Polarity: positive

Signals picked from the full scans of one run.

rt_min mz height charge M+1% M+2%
15.97 140.999 4.3e1 - - -
15.98 605.592 5.3e1 - - -
15.98 616.592 5.2e1 - - -
15.98 595.606 4.6e1 - - -
15.98 549.528 3.8e1 - - -
15.98 146.986 3.3e1 - - -
15.98 927.254 2.3e1 - - -
15.98 165.999 1.5e1 - - -
15.98 485.494 1.4e1 - - -
15.99 642.596 4.4e1 - - -
15.99 678.680 4.2e1 - - -
15.99 384.353 2.7e1 - - -
15.99 640.583 2.6e1 - - -
15.99 443.346 1.8e1 - - -
15.99 440.357 1.5e1 - - -
16.00 596.609 5.8e1 - - -
16.00 572.520 3.8e1 - - -
16.00 103.959 2.8e1 - - -
16.00 561.510 2.8e1 - - -
16.00 715.205 2.4e1 - - -
16.01 582.593 6.1e1 1 55 -
16.01 593.584 5.3e1 - - -
16.01 510.505 5.1e1 - - -
16.01 496.485 3.9e1 - - -
16.01 553.550 3.8e1 - - -
16.01 656.607 3.1e1 - - -
16.01 527.526 3.1e1 - - -
16.01 506.471 3.0e1 - - -
16.01 704.711 2.8e1 - - -
16.01 491.429 1.4e1 - - -
16.02 526.534 5.2e1 - - -
16.02 635.639 5.0e1 - - -
16.02 522.514 4.4e1 - - -
16.02 508.489 3.9e1 - - -
16.02 589.537 3.5e1 - - -
16.02 525.520 3.3e1 - - -
16.02 424.371 2.1e1 - - -
16.02 102.090 1.9e1 - - -
16.02 699.680 1.9e1 - - -
16.02 522.507 5.2e1 - - -
16.02 623.639 4.4e1 - - -
16.02 663.677 4.4e1 - - -
16.02 589.559 3.6e1 - - -
16.02 533.487 2.0e1 - - -
16.02 101.511 1.6e1 - - -
16.03 570.599 2.7e1 - - -
16.03 668.700 2.5e1 - - -
16.03 357.262 2.2e1 - - -
16.03 399.308 1.9e1 - - -
16.03 443.330 1.3e1 - - -
16.04 494.475 3.2e1 - - -
16.04 312.331 2.2e1 - - -
16.04 101.010 1.4e1 - - -
16.04 486.508 1.3e1 - - -
16.05 621.617 4.7e1 - - -
16.05 401.288 3.0e1 - - -
16.05 470.468 2.2e1 - - -
16.05 570.474 2.0e1 - - -
16.05 507.466 1.8e1 - - -
16.05 452.412 1.4e1 - - -
16.05 734.731 1.4e1 - - -
16.06 563.536 4.8e1 - - -
16.06 551.534 4.3e1 - - -
16.06 186.987 2.4e1 - - -
16.07 540.547 5.2e1 - - -
16.07 560.523 4.2e1 - - -
16.07 628.588 4.1e1 - - -
16.07 243.885 4.1e1 - - -
16.07 688.680 3.8e1 - - -
16.07 512.521 3.3e1 - - -
16.07 716.714 3.0e1 - - -
16.07 339.345 2.0e1 - - -
16.07 394.351 1.4e1 - - -
16.08 512.415 1.8e1 - - -
16.08 341.274 1.4e1 - - -
16.08 574.538 5.2e1 - - -
16.08 406.340 5.0e1 - - -
16.08 642.597 4.3e1 - - -
16.08 656.617 3.8e1 - - -
16.08 614.562 3.7e1 - - -
16.08 544.487 2.6e1 - - -
16.08 438.392 2.2e1 - - -
16.08 112.517 1.9e1 - - -
16.08 517.447 1.6e1 - - -
16.08 105.957 1.2e1 - - -
16.08 458.471 9.1e0 - - -
16.09 591.569 5.1e1 - - -
16.09 605.576 4.7e1 - - -
16.09 558.507 2.7e1 - - -
16.09 615.574 2.6e1 - - -
16.10 602.568 6.0e1 1 55 -
16.10 103.957 2.9e1 - - -
16.10 744.718 2.0e1 - - -
16.10 453.795 1.4e1 - - -
16.10 772.740 1.1e1 - - -
16.11 662.653 6.0e1 - - -
16.11 652.665 4.9e1 - - -
16.11 534.503 4.4e1 - - -
16.11 553.555 3.8e1 - - -
16.11 556.567 3.6e1 - - -
16.11 684.652 3.0e1 - - -
16.11 182.964 3.0e1 - - -
16.11 102.089 1.6e1 - - -
16.11 683.587 1.2e1 - - -
16.12 660.638 5.4e1 - - -
16.12 644.610 5.3e1 - - -
16.12 575.530 4.7e1 - - -
16.12 678.689 4.7e1 - - -
16.12 401.295 2.7e1 - - -
16.12 698.671 2.6e1 - - -
16.12 927.233 2.2e1 - - -
16.12 500.513 1.7e1 - - -
16.12 717.714 1.6e1 - - -
16.12 485.381 1.2e1 - - -
16.13 548.519 5.3e1 - - -
16.13 579.561 4.9e1 - - -
16.13 633.616 4.7e1 - - -
16.13 628.575 4.4e1 - - -
16.13 583.615 3.5e1 - - -
16.13 570.603 3.1e1 - - -
16.13 677.663 2.9e1 - - -
16.13 514.539 2.4e1 - - -
16.13 577.396 1.2e1 - - -
16.13 760.784 1.2e1 - - -
16.13 752.732 9.1e0 - - -
16.13 579.570 5.6e1 - - -
16.13 690.686 4.6e1 - - -
16.13 647.624 4.4e1 - - -
16.13 600.545 4.3e1 - - -
16.13 521.496 2.5e1 - - -
16.13 639.571 2.0e1 - - -
16.13 518.473 1.9e1 - - -
16.13 394.365 8.5e0 - - -
16.14 560.518 3.7e1 - - -
16.14 679.660 3.2e1 - - -
16.14 561.519 3.2e1 - - -
16.14 663.456 1.8e1 - - -
16.14 445.317 1.7e1 - - -
16.15 616.583 5.7e1 - - -
16.15 581.584 4.8e1 - - -
16.15 643.601 3.5e1 - - -
16.15 140.996 3.3e1 - - -
16.15 611.632 3.0e1 - - -
16.15 693.704 2.7e1 - - -
16.15 112.519 2.4e1 - - -
16.15 170.100 1.4e1 - - -
16.16 548.528 5.0e1 - - -
16.16 591.558 4.8e1 - - -
16.16 672.634 4.2e1 - - -
16.16 707.753 1.4e1 - - -
16.17 537.524 4.1e1 - - -
16.17 673.625 3.2e1 - - -
16.17 509.480 2.9e1 - - -
16.17 523.492 2.9e1 - - -
16.17 521.482 2.8e1 - - -
16.17 482.469 2.8e1 - - -
16.17 443.340 1.9e1 - - -
16.17 928.267 1.3e1 - - -
16.18 540.552 5.7e1 - - -
16.18 631.589 5.1e1 - - -
16.18 577.553 3.5e1 - - -
16.18 575.540 3.5e1 - - -
16.18 526.541 3.5e1 - - -
16.18 687.644 2.7e1 - - -
16.18 927.249 2.3e1 - - -
16.18 102.095 1.7e1 - - -
16.19 602.573 5.3e1 - - -
16.19 565.561 4.3e1 - - -
16.19 186.984 2.3e1 - - -
16.19 217.110 2.2e1 - - -
16.19 507.468 2.1e1 - - -
16.19 113.015 2.1e1 - - -
16.19 512.419 1.6e1 - - -
16.19 485.495 1.3e1 - - -
16.19 623.381 8.4e0 - - -
16.19 664.681 5.3e1 - - -
16.19 603.563 4.8e1 - - -
16.19 671.630 2.6e1 - - -
16.19 310.323 2.4e1 - - -
16.19 703.688 1.6e1 - - -
16.19 493.461 1.5e1 - - -
16.20 605.588 5.2e1 - - -
16.20 715.662 2.9e1 - - -
16.20 124.090 1.4e1 - - -
16.21 658.632 5.2e1 - - -
16.21 574.530 5.2e1 - - -
16.21 637.640 5.1e1 - - -
16.21 629.572 3.6e1 - - -
16.21 583.602 3.2e1 - - -
16.21 284.914 1.2e1 - - -
16.22 648.640 6.2e1 - - -
16.22 692.703 5.5e1 - - -
16.22 551.534 4.4e1 - - -
16.22 553.557 4.2e1 - - -
16.22 385.298 3.1e1 - - -
16.22 724.697 2.1e1 - - -
16.23 630.593 5.0e1 - - -
16.23 512.520 4.3e1 - - -
16.23 656.605 4.2e1 - - -
16.23 641.569 2.7e1 - - -
16.23 559.507 2.5e1 - - -
16.24 588.552 6.0e1 - - -
16.24 579.570 5.7e1 - - -
16.24 589.552 4.2e1 - - -
16.24 508.487 3.6e1 - - -
16.24 141.000 3.3e1 - - -
16.24 532.488 3.1e1 - - -
16.24 105.960 1.6e1 - - -
16.24 672.637 5.3e1 - - -
16.24 563.540 4.0e1 - - -
16.24 718.724 2.9e1 - - -
16.25 146.985 5.0e1 - - -
16.25 631.608 4.6e1 - - -
16.25 628.591 4.1e1 - - -
16.25 556.593 3.3e1 - - -
16.25 732.720 2.8e1 - - -
16.25 669.595 2.7e1 - - -
16.25 519.471 2.6e1 - - -
16.25 443.335 2.4e1 - - -
16.25 758.732 2.0e1 - - -
16.26 562.539 5.9e1 - - -
16.26 658.621 5.2e1 - - -
16.26 674.657 5.1e1 - - -
16.26 633.623 5.1e1 - - -
16.26 667.656 3.1e1 - - -
16.26 684.649 2.8e1 - - -
16.26 495.470 1.9e1 - - -
16.26 763.531 1.8e1 - - -
16.26 483.448 1.5e1 - - -
16.26 228.201 1.0e1 - - -
16.27 617.576 4.6e1 - - -
16.27 685.648 2.2e1 - - -
16.27 660.500 2.1e1 - - -
16.27 399.317 2.0e1 - - -
16.28 630.602 5.7e1 - - -
16.28 522.506 4.4e1 - - -
16.28 651.654 4.1e1 - - -
16.28 689.669 3.2e1 - - -
16.28 675.649 3.0e1 - - -
16.28 612.634 2.7e1 - - -
16.28 100.014 1.1e1 - - -
16.28 481.440 9.1e0 - - -
16.29 574.530 5.6e1 - - -
16.29 548.520 5.0e1 - - -
16.29 628.574 4.4e1 - - -
16.29 645.614 4.2e1 - - -
16.29 673.630 3.7e1 - - -
16.29 559.501 2.9e1 - - -
16.29 555.568 2.9e1 - - -
16.29 480.449 2.3e1 - - -
16.29 518.451 1.9e1 - - -
16.30 662.661 6.0e1 - - -
16.30 526.541 4.8e1 - - -
16.30 583.597 3.4e1 - - -
16.30 714.669 3.3e1 - - -
16.30 670.643 3.1e1 - - -
16.30 445.327 2.4e1 - - -
16.30 182.964 2.2e1 - - -
16.30 562.530 6.1e1 - - -
16.30 565.556 5.1e1 - - -
16.30 406.330 4.8e1 - - -
16.30 652.676 4.1e1 - - -
16.30 601.546 4.1e1 - - -
16.30 145.961 2.9e1 - - -
16.30 558.500 2.9e1 - - -
16.30 401.298 2.6e1 - - -
16.30 542.581 2.2e1 - - -
16.30 186.984 1.9e1 - - -
16.30 105.956 1.3e1 - - -
16.30 250.184 1.2e1 - - -
16.30 928.258 1.2e1 - - -
16.30 142.988 1.1e1 - - -
16.31 526.531 4.0e1 - - -
16.31 532.484 3.2e1 - - -
16.31 695.637 2.2e1 - - -
16.31 669.619 2.1e1 - - -
16.31 516.441 2.0e1 - - -
16.32 621.611 5.5e1 - - -
16.32 549.521 4.2e1 - - -
16.32 539.534 3.8e1 - - -
16.32 525.525 2.8e1 - - -
16.32 113.014 1.2e1 - - -
16.32 764.517 1.0e1 - - -
16.32 765.549 9.1e0 - - -
16.33 625.634 3.4e1 - - -
16.33 103.959 3.4e1 - - -
16.33 704.710 3.1e1 - - -
16.33 541.554 2.3e1 - - -
16.33 531.481 2.2e1 - - -
16.33 339.353 2.2e1 - - -
16.33 464.424 1.8e1 - - -
16.33 170.095 1.7e1 - - -
16.33 740.718 1.6e1 - - -
16.34 616.584 4.9e1 - - -
16.34 522.503 4.4e1 - - -
16.34 663.670 4.2e1 - - -
16.34 698.641 2.9e1 - - -
16.34 509.473 2.0e1 - - -
16.34 715.196 2.0e1 - - -
16.34 734.746 1.8e1 - - -
16.34 527.542 1.6e1 - - -
16.34 465.406 1.6e1 - - -
16.35 676.667 5.4e1 - - -
16.35 607.592 5.3e1 - - -
16.35 635.631 5.2e1 - - -
16.35 577.547 5.0e1 - - -
16.35 663.655 4.6e1 - - -
16.35 644.603 5.6e1 - - -
16.35 596.618 5.3e1 - - -
16.35 574.536 5.3e1 - - -
16.35 688.666 4.5e1 - - -
16.35 719.713 2.4e1 - - -
16.35 514.529 2.0e1 - - -
16.35 493.458 1.6e1 - - -
16.35 512.408 1.5e1 - - -
16.36 512.516 4.1e1 - - -
16.36 534.500 3.8e1 - - -
16.36 702.552 1.7e1 - - -
16.36 727.673 1.3e1 - - -
16.37 617.585 3.9e1 - - -
16.37 549.521 3.5e1 - - -
16.37 506.475 2.7e1 - - -
16.37 712.641 1.9e1 - - -
16.37 597.524 1.5e1 - - -
16.37 379.319 1.2e1 - - -
16.38 649.646 5.0e1 - - -
16.38 605.582 5.0e1 - - -
16.38 694.693 4.4e1 - - -
16.38 139.991 4.3e1 - - -
16.38 146.981 3.7e1 - - -
16.38 561.521 3.4e1 - - -
16.38 511.495 2.7e1 - - -
16.38 505.456 2.1e1 - - -
16.38 217.102 1.9e1 - - -
16.39 630.597 6.2e1 - - -
16.39 550.535 6.2e1 - - -
16.39 619.594 5.3e1 - - -
16.39 644.612 5.1e1 - - -
16.39 595.599 5.1e1 - - -
16.39 629.581 4.3e1 - - -
16.39 589.550 4.1e1 - - -
16.39 697.625 2.3e1 - - -
16.39 408.360 1.4e1 - - -
16.39 461.373 1.1e1 - - -
16.40 551.535 4.1e1 - - -
16.40 535.495 4.1e1 - - -
16.40 184.990 3.3e1 - - -
16.40 688.671 3.2e1 - - -
16.41 602.571 6.1e1 - - -
16.41 574.525 5.3e1 1 60 -
16.41 686.661 4.1e1 - - -
16.41 510.508 3.7e1 - - -
16.41 245.883 1.1e1 - - -
16.41 453.785 1.1e1 - - -
16.41 616.593 5.4e1 - - -
16.41 548.522 5.4e1 - - -
16.41 524.513 4.5e1 - - -
16.41 182.191 4.2e1 - - -
16.41 637.639 4.2e1 - - -
16.41 525.519 3.0e1 - - -
16.41 542.564 2.5e1 - - -
16.41 482.490 1.5e1 - - -
16.42 540.552 4.6e1 - - -
16.42 647.635 4.5e1 - - -
16.42 560.519 4.0e1 - - -
16.42 518.469 2.2e1 - - -
16.42 509.488 2.2e1 - - -
16.42 556.454 1.8e1 - - -
16.42 393.316 1.8e1 - - -
16.42 102.095 1.8e1 - - -
16.42 442.377 1.7e1 - - -
16.42 927.243 1.4e1 - - -
16.42 141.959 1.2e1 - - -
16.43 562.539 6.1e1 - - -
16.43 567.565 5.0e1 - - -
16.43 581.580 4.8e1 - - -
16.43 603.562 4.7e1 - - -
16.43 614.571 4.2e1 - - -
16.43 508.477 3.6e1 - - -
16.43 559.507 2.3e1 - - -
16.43 530.474 1.8e1 - - -
16.43 112.088 1.2e1 - - -
16.43 928.270 1.1e1 - - -
16.44 338.343 6.3e1 - - -
16.44 642.602 4.9e1 - - -
16.44 677.668 4.2e1 - - -
16.44 498.502 2.2e1 - - -
16.44 715.206 1.7e1 - - -
16.45 596.607 6.1e1 - - -
16.45 692.681 5.1e1 - - -
16.45 547.504 3.2e1 - - -
16.45 679.684 2.9e1 - - -
16.46 658.628 5.5e1 - - -
16.46 536.520 5.1e1 - - -
16.46 146.983 4.6e1 - - -
16.46 682.637 3.7e1 - - -
16.46 575.533 3.6e1 - - -
16.46 680.622 2.9e1 - - -
16.46 793.572 2.3e1 - - -
16.46 407.332 2.3e1 - - -
